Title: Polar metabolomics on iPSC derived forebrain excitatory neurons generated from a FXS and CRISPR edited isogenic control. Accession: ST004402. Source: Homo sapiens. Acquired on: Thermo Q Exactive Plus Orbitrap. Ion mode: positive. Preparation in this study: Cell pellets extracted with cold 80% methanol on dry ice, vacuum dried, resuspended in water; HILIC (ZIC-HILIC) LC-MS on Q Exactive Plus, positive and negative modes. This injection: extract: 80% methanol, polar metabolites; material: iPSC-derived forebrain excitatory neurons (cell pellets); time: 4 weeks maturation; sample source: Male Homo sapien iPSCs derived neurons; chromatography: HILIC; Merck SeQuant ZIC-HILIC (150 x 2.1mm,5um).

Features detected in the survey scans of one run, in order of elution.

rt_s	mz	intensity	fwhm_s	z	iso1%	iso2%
4	136.087	4.2e5	111	-	-	-
4	137.082	3.1e5	112	-	-	-
6	207.113	3.5e4	23	-	-	-
7	137.107	1.2e5	19	-	-	-
7	136.112	4.4e4	48	-	-	-
9	126.111	3.3e4	9	-	-	-
9	178.035	2.8e4	32	-	-	-
10	197.092	4.0e4	16	-	-	-
10	291.243	3.8e4	23	-	-	-
10	177.066	3.7e4	13	-	-	-
10	109.040	3.4e4	9	-	-	-
10	158.093	3.2e4	18	-	-	-
12	177.033	3.0e4	9	-	-	-
13	171.076	3.7e4	15	-	-	-
13	141.085	3.2e4	35	-	-	-
13	335.196	2.6e4	7	-	-	-
15	121.076	1.1e5	111	-	-	-
15	277.095	3.9e4	10	-	-	-
15	140.107	3.3e4	35	-	-	-
15	142.061	3.2e4	19	-	-	-
16	146.137	2.9e4	9	-	-	-
18	156.138	3.7e4	35	-	-	-
19	174.103	2.9e4	13	-	-	-
20	126.074	3.3e4	15	-	-	-
20	105.074	2.5e4	13	-	-	-
22	89.108	4.0e4	12	-	-	-
22	141.983	3.3e4	22	-	-	-
22	177.102	2.8e4	26	-	-	-
23	160.076	3.4e4	9	-	-	-
26	240.170	3.8e4	18	-	-	-
26	203.184	3.2e4	19	-	-	-
28	126.111	2.6e4	12	-	-	-
29	207.124	3.9e4	23	-	-	-
29	84.064	3.4e4	18	-	-	-
29	238.180	3.4e4	48	-	-	-
29	550.628	3.1e4	16	-	-	-
29	206.117	3.1e4	22	-	-	-
29	154.050	2.9e4	12	-	-	-
29	160.901	2.9e4	13	-	-	-
29	164.118	2.5e4	15	-	-	-
31	108.064	5.3e4	103	-	-	-
31	159.121	3.2e4	63	-	-	-
31	178.130	3.0e4	16	-	-	-
31	211.108	2.9e4	10	-	-	-
31	215.158	2.9e4	13	-	-	-
31	174.149	2.6e4	18	-	-	-
31	123.081	2.5e4	19	-	-	-
31	246.134	2.5e4	18	-	-	-
32	132.089	4.2e4	42	-	-	-
32	196.133	3.7e4	35	-	-	-
32	222.149	2.8e4	34	-	-	-
32	197.092	2.6e4	7	-	-	-
35	106.087	2.0e5	105	-	-	-
35	277.095	3.8e4	9	-	-	-
35	194.104	3.4e4	10	-	-	-
35	189.123	3.3e4	51	-	-	-
35	438.378	3.0e4	23	-	-	-
38	126.074	3.2e4	10	-	-	-
39	120.056	9.4e4	109	-	-	-
39	149.107	3.0e4	25	-	-	-
39	158.986	2.7e4	6	-	-	-
39	162.077	2.7e4	16	-	-	-
41	130.164	4.0e4	13	-	-	-
42	213.094	3.8e4	36	-	-	-
44	141.983	3.4e4	28	-	-	-
45	388.342	4.1e4	70	-	-	-
45	225.123	3.9e4	18	-	-	-
47	208.170	3.3e4	44	-	-	-
48	118.082	8.5e4	42	-	-	-
48	158.040	4.0e4	67	-	-	-
48	187.144	3.6e4	16	-	-	-
48	114.074	3.5e4	22	-	-	-
48	149.060	3.2e4	41	-	-	-
48	212.087	2.7e4	19	-	-	-
48	73.085	2.6e4	22	-	-	-
50	177.033	4.1e4	28	-	-	-
50	162.066	4.0e4	51	-	-	-
50	228.196	3.5e4	19	-	-	-
50	209.103	3.5e4	28	-	-	-
50	179.082	3.2e4	13	-	-	-
51	131.060	5.9e4	102	-	-	-
51	160.087	4.2e4	93	-	-	-
51	297.220	3.8e4	17	-	-	-
51	421.173	3.7e4	35	-	-	-
51	240.180	3.6e4	25	-	-	-
51	194.137	3.6e4	39	-	-	-
51	154.050	3.2e4	23	-	-	-
51	175.087	3.1e4	28	-	-	-
51	158.093	3.0e4	20	-	-	-
51	160.967	2.8e4	13	-	-	-
51	150.027	2.7e4	28	-	-	-
53	235.180	8.6e4	79	-	-	-
53	234.918	4.4e4	101	-	-	-
53	171.076	3.9e4	31	-	-	-
53	111.044	3.5e4	23	-	-	-
54	132.166	5.0e4	20	-	-	-
54	191.085	4.1e4	61	-	-	-
54	550.628	3.8e4	32	-	-	-
54	198.196	3.2e4	16	-	-	-
54	221.103	2.6e4	25	-	-	-
55	130.154	6.5e4	12	-	-	-
55	131.156	5.6e4	33	-	-	-
55	163.133	4.6e4	51	-	-	-
55	89.108	3.6e4	44	-	-	-
55	194.104	3.5e4	15	-	-	-
55	269.211	2.7e4	10	-	-	-
57	237.164	3.4e4	28	-	-	-
57	183.077	3.3e4	17	-	-	-
58	118.091	1.1e5	9	-	-	-
58	130.164	1.0e5	25	-	-	-
58	178.035	5.1e4	25	-	-	-
58	141.139	3.7e4	32	-	-	-
58	221.074	3.2e4	9	-	-	-
58	203.183	3.1e4	15	-	-	-
58	145.076	3.0e4	36	-	-	-
58	147.080	2.9e4	23	-	-	-
60	178.116	3.3e4	19	-	-	-
60	158.986	3.0e4	12	-	-	-
60	141.085	2.9e4	16	-	-	-
61	109.076	3.3e5	109	-	-	-
61	148.087	2.7e5	112	-	-	-
61	114.128	2.5e5	109	-	-	-
61	134.071	2.4e5	111	-	-	-
61	118.089	2.1e5	9	-	-	-
61	99.092	1.8e5	111	-	-	-
61	141.102	1.4e5	111	-	-	-
61	122.060	7.3e4	19	-	-	-
61	227.103	4.3e4	67	-	-	-
61	186.112	4.0e4	77	-	-	-
61	168.102	3.9e4	54	-	-	-
61	165.066	3.5e4	57	-	-	-
61	157.988	3.1e4	31	-	-	-
61	177.066	3.0e4	10	-	-	-
61	128.144	3.0e4	12	-	-	-
61	232.154	2.7e4	15	-	-	-
63	274.910	3.3e4	12	-	-	-
64	164.118	3.8e4	45	-	-	-
64	296.051	3.8e4	51	-	-	-
64	194.137	3.5e4	7	-	-	-
66	230.139	3.6e4	52	-	-	-
66	211.108	2.8e4	12	-	-	-
67	223.119	4.5e4	29	-	-	-
67	209.201	4.0e4	48	-	-	-
67	215.158	3.8e4	52	-	-	-
67	168.946	3.7e4	36	-	-	-
67	171.076	3.6e4	19	-	-	-
67	220.169	2.8e4	12	-	-	-
69	149.074	3.0e4	36	-	-	-
69	207.088	2.7e4	16	-	-	-
70	192.088	5.1e4	83	-	-	-
70	281.125	4.4e4	47	-	-	-
70	106.065	3.8e4	51	-	-	-
72	74.080	7.7e4	64	-	-	-
72	131.082	6.9e4	93	-	-	-
72	160.076	4.6e4	73	-	-	-
72	100.087	3.9e4	23	-	-	-
72	179.118	3.4e4	25	-	-	-
72	156.138	3.4e4	16	-	-	-
72	147.080	3.3e4	12	-	-	-
72	208.119	3.2e4	10	-	-	-
72	111.044	3.2e4	7	-	-	-
72	188.107	3.1e4	15	-	-	-
73	146.071	2.6e4	19	-	-	-
73	208.170	2.6e4	15	-	-	-
74	150.066	9.9e4	112	-	-	-
74	159.100	4.4e4	65	-	-	-
76	208.144	2.9e4	31	-	-	-
77	122.081	4.2e4	70	-	-	-
77	129.139	3.4e4	38	-	-	-
77	232.169	3.4e4	12	-	-	-
77	245.150	3.1e4	19	-	-	-
79	163.133	4.4e4	31	-	-	-
79	183.078	3.1e4	9	-	-	-
79	159.157	3.1e4	19	-	-	-
80	337.296	4.1e4	38	-	-	-
80	175.123	2.6e4	16	-	-	-
80	319.055	2.5e4	9	-	-	-
82	122.071	4.0e5	112	-	-	-
82	144.102	2.3e5	109	-	-	-
82	112.112	2.0e5	112	-	-	-
82	166.098	1.5e5	111	-	-	-
82	145.097	1.3e5	87	-	-	-
82	164.082	1.2e5	109	-	-	-
82	84.056	1.0e5	108	-	-	-
82	118.091	8.7e4	42	-	-	-
82	212.104	6.6e4	20	-	-	-
82	230.139	4.6e4	32	-	-	-
82	182.118	4.6e4	92	-	-	-
82	214.108	4.3e4	60	-	-	-
82	152.118	4.1e4	16	-	-	-
82	134.118	3.9e4	70	-	-	-
82	210.079	3.9e4	29	-	-	-
82	178.061	3.8e4	47	-	-	-
82	140.107	3.7e4	57	-	-	-
82	201.113	3.4e4	25	-	-	-
82	158.093	3.2e4	19	-	-	-
82	197.092	3.1e4	39	-	-	-
82	124.112	3.0e4	12	-	-	-
83	155.154	1.8e5	108	-	-	-
83	146.118	1.6e5	70	-	-	-
